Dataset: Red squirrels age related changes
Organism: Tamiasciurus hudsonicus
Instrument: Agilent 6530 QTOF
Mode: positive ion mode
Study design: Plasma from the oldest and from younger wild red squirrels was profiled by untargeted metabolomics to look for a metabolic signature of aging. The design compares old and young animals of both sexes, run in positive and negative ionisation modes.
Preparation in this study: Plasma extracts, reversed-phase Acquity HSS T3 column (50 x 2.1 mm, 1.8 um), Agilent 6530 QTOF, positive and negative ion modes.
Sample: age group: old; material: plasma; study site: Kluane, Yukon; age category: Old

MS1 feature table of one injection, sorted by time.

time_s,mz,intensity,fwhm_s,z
1548,752.556,6.3e3,5,1
1549,872.567,4.1e3,17,1
1550,425.311,5.1e3,6,2
1550,822.613,4.5e3,9,-
1550,870.554,3.5e3,3,-
1550,833.650,2.0e4,5,1
1550,929.544,3.5e3,12,1
1551,619.294,9.2e3,25,1
1551,878.584,3.8e3,11,1
1551,761.635,5.8e3,4,-
1552,786.605,9.9e3,37,-
1552,868.560,5.8e3,11,1
1553,685.554,3.8e3,21,1
1554,824.599,4.6e3,14,-
1554,820.611,4.9e3,9,-
1555,798.629,6.0e3,8,1
1555,782.587,5.4e3,8,-
1555,802.619,3.7e3,7,-
1555,823.599,3.4e3,16,-
1555,821.604,3.2e3,9,-
1555,831.691,6.4e3,6,-
1555,826.617,4.1e3,7,-
1555,832.678,3.5e3,4,-
1556,853.703,5.9e3,11,-
1556,760.590,8.1e3,33,-
1557,795.630,1.2e4,7,1
1557,950.717,1.1e4,32,-
1557,963.692,1.3e4,13,1
1557,575.504,4.4e3,5,1
1558,717.541,1.1e4,9,1
1558,610.542,3.7e3,5,1
1558,877.723,3.2e3,10,-
1559,894.576,4.5e3,17,-
1560,141.960,1.0e4,38,-
1560,426.793,1.2e4,13,2
1561,693.545,6.9e3,7,1
1561,945.685,9.1e3,16,1
1562,839.636,5.7e3,8,-
1562,967.721,1.4e4,13,1
1562,776.613,6.1e3,7,1
1564,757.557,6.1e3,12,-
1564,761.583,4.9e3,19,-
1564,941.708,3.5e3,34,1
1564,155.003,3.3e3,36,-
1565,695.574,9.5e3,31,-
1565,758.567,5.4e3,28,-
1565,665.513,4.4e3,5,-
1565,799.666,2.1e4,6,1
1565,821.645,8.2e3,6,1
1565,142.990,4.7e3,36,-
1566,798.631,5.5e3,12,-
1566,101.965,5.1e3,37,-
1567,905.761,4.9e3,21,-
1567,921.706,3.4e3,7,-
1567,145.954,1.5e4,37,-
1567,808.594,5.2e3,16,-
1567,648.587,3.9e3,7,1
1568,806.646,8.3e3,4,1
1568,923.706,7.9e3,20,1
1568,938.699,3.6e3,13,-
1569,140.995,1.1e4,37,-
1570,851.711,2.0e4,31,1
1570,953.738,7.1e3,25,1
1571,937.696,6.1e3,15,-
1571,143.031,3.4e3,95,-
1572,576.574,7.5e3,5,-
1572,893.724,4.6e3,18,-
1572,616.566,1.7e4,6,1
1572,594.583,1.2e4,5,1
1572,619.531,6.7e3,6,1
1572,787.611,5.9e3,37,-
1572,577.569,4.0e3,3,-
1572,906.754,3.4e3,11,-
1573,636.558,2.1e4,6,1
1573,601.521,2.0e4,5,1
1573,99.969,1.3e4,36,-
1573,925.715,8.1e3,28,1
1573,664.591,6.4e3,7,-
1573,329.243,5.2e3,6,2
1574,569.369,1.1e4,6,1
1574,772.616,1.1e4,9,-
1574,167.011,5.9e3,37,-
1574,770.606,9.6e3,6,-
1574,735.555,4.0e3,21,1
1575,799.666,1.5e4,6,1
1575,773.607,5.8e3,18,1
1575,948.706,5.2e3,23,-
1575,813.650,3.4e3,3,-
1575,801.648,3.3e3,6,-
1576,719.559,6.1e3,8,-
1576,862.631,3.7e3,11,-
1576,863.637,3.3e3,8,-
1576,840.646,9.1e3,11,1
1576,947.701,8.6e3,24,-
1576,733.545,4.9e3,14,1
1577,824.616,1.3e4,9,1
1577,653.480,6.9e3,6,1
1577,832.660,6.8e3,7,1
1577,176.953,4.4e3,35,-
1577,730.576,4.4e3,8,-
1577,821.643,4.2e3,10,-
1577,951.728,2.1e4,17,1
1577,837.655,3.7e3,3,-
1578,173.961,6.4e3,37,-
1578,813.667,3.7e3,4,-
1578,879.734,5.0e3,18,-
1579,623.320,3.6e3,24,1
1579,921.699,6.9e3,8,-
1579,944.739,3.8e3,15,-
1579,133.932,3.8e3,54,-
1580,878.040,1.1e4,3,-
1581,949.712,1.6e4,33,-
1581,174.958,6.6e3,35,-
1581,672.577,5.0e3,27,-
1581,138.972,3.7e3,36,-
1581,186.981,1.4e4,36,-
1581,965.707,8.0e3,34,-
1581,903.743,5.9e3,22,-
1581,943.726,4.3e3,17,-
1581,819.681,3.3e3,5,-
1582,669.559,1.4e4,31,1
1582,907.772,1.2e4,18,1
1582,637.487,9.6e3,5,1
1582,749.603,3.3e3,3,-
1582,369.352,1.4e4,34,1
1582,963.696,1.0e4,7,-
1582,719.562,6.8e3,4,-
1582,929.751,6.7e3,23,-
1582,977.750,3.3e3,23,1
1583,901.726,1.8e4,20,-
1583,883.764,9.1e3,4,-
1583,159.982,5.6e3,36,-
1583,761.587,3.4e3,4,-
1584,902.037,1.7e4,5,1
1584,950.044,1.3e4,5,1
1584,671.784,9.8e3,5,1
1584,964.033,9.2e3,7,-
1584,786.863,8.2e3,14,-
1584,802.894,7.5e3,6,-
1584,877.085,7.0e3,6,-
1584,174.974,6.9e3,19,-
1584,173.977,6.8e3,19,-
1584,760.826,5.8e3,11,-
1584,159.994,5.3e3,19,-
1584,853.996,4.5e3,5,-
1584,176.969,4.3e3,19,-
1584,619.662,3.9e3,3,-
1584,946.031,3.7e3,12,-
1584,969.069,3.7e3,14,-
1584,905.108,3.5e3,6,-
1584,143.037,3.2e3,19,-
1585,952.058,1.6e4,2,1
1585,169.998,5.6e3,19,-
1585,927.046,5.2e3,19,-
1585,367.422,3.8e3,5,-
1585,936.065,3.6e3,10,1
1585,900.015,3.3e3,10,-
1585,717.774,1.3e4,6,1
1585,719.791,7.7e3,7,1
1585,932.042,5.0e3,8,1
1585,593.633,3.6e3,4,1
1586,966.052,7.5e3,14,-
1586,825.896,5.4e3,19,1
1586,138.977,3.8e3,19,-
1587,145.962,1.5e4,19,-
1587,141.965,1.0e4,19,-
1587,701.779,3.9e3,19,-
1588,840.922,3.3e3,10,-
1588,406.898,4.4e3,8,2
1589,605.499,4.5e3,7,-
1590,715.763,1.9e4,8,1
1590,413.416,1.4e4,7,2
1590,882.903,6.1e3,6,1
1590,754.822,4.4e3,4,1
1590,867.917,3.9e3,6,1
1590,882.897,6.4e3,3,1
1590,754.828,3.9e3,9,1
1591,732.830,1.0e4,7,1
1591,591.675,4.2e3,7,1
1592,932.054,3.8e3,5,-
1592,808.860,3.4e3,14,-
1592,155.013,3.2e3,19,-
1593,970.080,5.5e3,14,1
1594,923.020,8.9e3,17,1
1594,922.333,7.2e3,19,-
1594,930.074,5.9e3,4,1
1594,877.084,5.4e3,3,-
1594,126.990,3.5e3,6,-
1596,812.891,1.4e4,8,-
1597,832.932,3.5e3,8,2
1598,908.926,7.7e3,8,1
1598,435.420,5.8e3,7,2
1598,426.429,1.8e4,7,2
1598,838.948,4.0e3,5,-
1599,893.971,4.1e3,3,-
1600,142.997,4.5e3,19,-
1601,101.960,5.5e3,19,-
1601,904.039,4.7e3,7,-
1602,928.061,2.0e4,20,-
1602,949.033,1.1e4,5,-
1602,909.087,8.7e3,15,-
1602,877.071,7.9e3,5,-
1602,921.064,4.8e3,21,-
1603,787.652,8.4e3,3,-
1603,788.641,6.9e3,4,-
1603,169.984,5.7e3,119,-
1603,825.617,4.7e3,20,-
1603,695.575,4.7e3,23,1
1603,734.554,3.3e3,10,-
1604,852.704,4.5e3,44,-
1604,662.608,1.1e4,5,1
1604,902.748,9.5e3,16,-
1604,370.356,5.3e3,70,-
1604,828.650,5.1e3,6,-
1604,785.592,3.9e3,7,-
1604,737.566,3.5e3,7,1
1605,640.622,1.2e4,6,1
1605,922.745,4.1e3,17,-
1605,747.573,4.0e3,8,1
1605,820.657,3.4e3,8,-
1605,786.603,6.2e3,73,-
1605,829.641,3.8e3,7,1
1605,884.759,3.4e3,4,-
1606,551.446,5.2e3,6,1
1606,930.761,3.6e3,5,-
1606,749.559,4.6e3,11,1
1606,789.614,3.9e3,5,-
1606,971.759,3.7e3,35,-
1607,901.730,1.4e4,36,-
1607,788.623,6.7e3,26,-
1607,101.965,5.2e3,119,-
1607,577.520,1.4e4,7,1
1607,612.558,5.9e3,6,1
1607,974.753,3.8e3,9,1
1608,875.712,9.9e3,62,-
1608,904.800,4.4e3,8,-
1608,133.930,4.0e3,119,-
1608,996.736,6.3e3,8,1
1608,970.768,4.9e3,23,-
1609,579.442,1.4e4,6,1
1609,893.719,4.0e3,52,1
1609,717.551,4.3e3,6,-
1610,838.634,1.3e4,12,1
1610,581.456,5.2e3,18,1
1610,811.603,4.0e3,14,-
1611,630.581,3.4e3,8,1
1611,623.466,3.6e3,8,1
1612,716.600,3.5e3,7,-
1613,943.733,3.3e3,80,-
1613,99.969,1.2e4,119,-
1613,537.395,3.9e3,7,1
1614,369.353,1.8e4,69,-
1614,815.678,6.6e3,11,-
1614,741.552,5.5e3,26,1
1614,963.706,3.9e3,31,-
1614,759.573,7.1e3,22,-
1615,173.962,6.3e3,119,-
1615,760.582,5.9e3,29,-
1615,688.621,5.8e3,5,1
1615,667.529,4.7e3,7,-
1616,666.639,4.9e3,7,-
1616,667.634,3.3e3,7,-
1616,919.739,1.0e4,27,-
1617,800.652,1.0e4,9,-
1617,802.636,4.1e3,12,-
1618,897.737,3.4e3,13,-
1618,801.646,8.9e3,10,-
1618,920.747,7.3e3,27,-
1618,969.738,4.3e3,54,-
1618,833.697,3.9e3,5,-
1618,758.586,3.6e3,16,-
1618,138.972,3.5e3,119,-
1619,145.955,1.4e4,119,-
1619,902.761,8.2e3,21,-
1619,737.569,3.7e3,8,1
1619,909.552,3.4e3,45,-
1620,140.995,1.1e4,119,-
1620,811.613,6.9e3,9,1
1620,176.953,4.7e3,119,-
1620,905.783,4.6e3,20,1
1621,671.574,7.5e3,61,1
1621,617.474,4.1e3,2,-
1621,745.582,3.2e3,12,1
1621,876.785,1.1e4,71,-
1621,839.690,6.1e3,5,1
1621,159.983,5.2e3,119,-
1621,851.703,5.0e3,53,-
1622,773.588,6.3e3,13,1
1622,182.970,5.4e3,60,-
1622,113.976,3.8e3,131,-
1622,827.652,3.3e3,9,1
1622,784.601,3.3e3,8,-
1623,790.672,3.9e3,4,-
1623,783.607,3.9e3,6,-
1623,873.746,4.2e3,47,-
1623,761.587,4.2e3,52,-
1624,922.720,3.5e3,11,-
1624,719.560,1.6e4,11,1
1624,923.706,9.7e3,34,1
1625,330.251,5.5e3,7,-
1625,843.660,4.4e3,14,-
1625,735.559,3.8e3,44,-
1625,638.572,1.8e4,7,1
1625,666.606,8.1e3,7,-
1625,339.291,7.2e3,7,1
1626,921.715,5.3e3,34,-
1626,621.546,3.4e3,6,1
1626,869.662,3.3e3,28,-
1626,637.483,8.3e3,9,-
1626,909.767,6.7e3,43,-
1626,716.528,5.4e3,9,-
1628,925.722,1.2e4,52,1
1628,715.533,7.8e3,12,-
1628,743.568,3.3e3,66,-
1630,420.319,5.1e3,8,-
1631,825.651,4.4e3,7,-
1632,823.667,1.8e4,8,1
1632,816.683,5.1e3,6,-
1632,716.538,3.2e3,5,-
1633,815.695,8.2e3,8,-
1633,939.721,3.5e3,51,-
1634,186.982,1.3e4,119,-
1636,827.659,6.9e3,5,-
1636,142.990,4.5e3,119,-
1636,638.573,3.6e3,7,-
1637,866.717,3.3e3,24,-
1637,715.549,3.2e3,8,-
1638,902.797,6.2e3,32,-
1638,872.768,5.3e3,58,-
1638,805.602,3.9e3,10,-
1638,155.003,3.6e3,119,-
1638,775.595,3.7e3,22,1
1639,828.678,5.7e3,3,-
1640,866.691,3.8e3,12,1
1642,933.721,9.5e3,18,1
1642,865.717,3.8e3,42,-
1642,949.715,1.8e4,53,1
1642,908.774,1.6e4,119,-
1643,951.728,1.4e4,65,-
1643,948.722,5.7e3,21,-
1644,596.476,7.2e3,34,1
1644,827.667,1.0e4,8,1
1645,952.733,8.2e3,63,-
1645,595.471,1.8e4,33,-
1645,865.689,3.7e3,7,-
1647,864.650,4.1e3,9,-
1647,929.746,1.9e4,38,1
1648,834.677,6.4e3,9,1
1648,759.568,4.5e3,21,-
1649,909.758,6.8e3,8,-
1649,654.640,5.9e3,8,1
1649,676.623,5.0e3,6,1
1650,827.645,1.2e4,26,-
1650,829.647,3.3e3,22,-
1650,927.772,6.2e3,11,-
1651,563.446,6.3e3,38,1
1652,669.554,9.5e3,21,-
1652,965.731,8.3e3,46,1
1652,759.587,4.5e3,4,-
1652,573.434,3.9e3,5,1
1653,787.610,8.1e3,12,-
1653,670.557,4.6e3,15,-
1653,795.612,3.8e3,20,-
1654,701.548,6.1e3,15,1
1655,760.588,4.0e3,6,-
1655,604.603,1.7e4,7,1
1655,695.702,4.3e3,8,-
1655,651.497,3.4e3,21,-
1657,868.685,8.8e3,11,1
1659,795.609,4.0e3,39,-
1659,695.546,3.7e3,11,-
1661,759.566,5.6e3,7,-
1661,830.660,3.5e3,11,-
1661,174.957,6.8e3,119,-
1661,695.541,4.6e3,13,1
1662,677.552,7.1e3,13,1
1663,927.783,7.1e3,8,-
1663,909.756,6.4e3,34,-
1663,789.618,5.0e3,40,1
1663,741.556,4.6e3,21,1
1663,699.535,1.5e4,13,1
1664,928.779,4.0e3,11,-
1665,717.545,1.1e4,24,1
1665,759.581,4.4e3,6,-
1666,931.750,6.7e3,57,1
1666,924.727,5.3e3,34,-
1667,845.648,3.4e3,22,-
1667,760.584,4.2e3,25,-
1668,670.609,1.6e4,6,-
1668,648.630,1.5e4,7,1
1668,671.600,1.1e4,7,-
1668,630.620,7.7e3,8,1
1669,672.594,3.9e3,7,-
1670,915.734,3.7e3,66,1
1671,182.971,5.1e3,57,-
1671,885.671,4.5e3,11,-
1672,182.973,4.4e3,9,-
1672,803.667,3.9e3,9,-
1672,671.577,5.8e3,50,-
1673,813.625,5.7e3,8,1
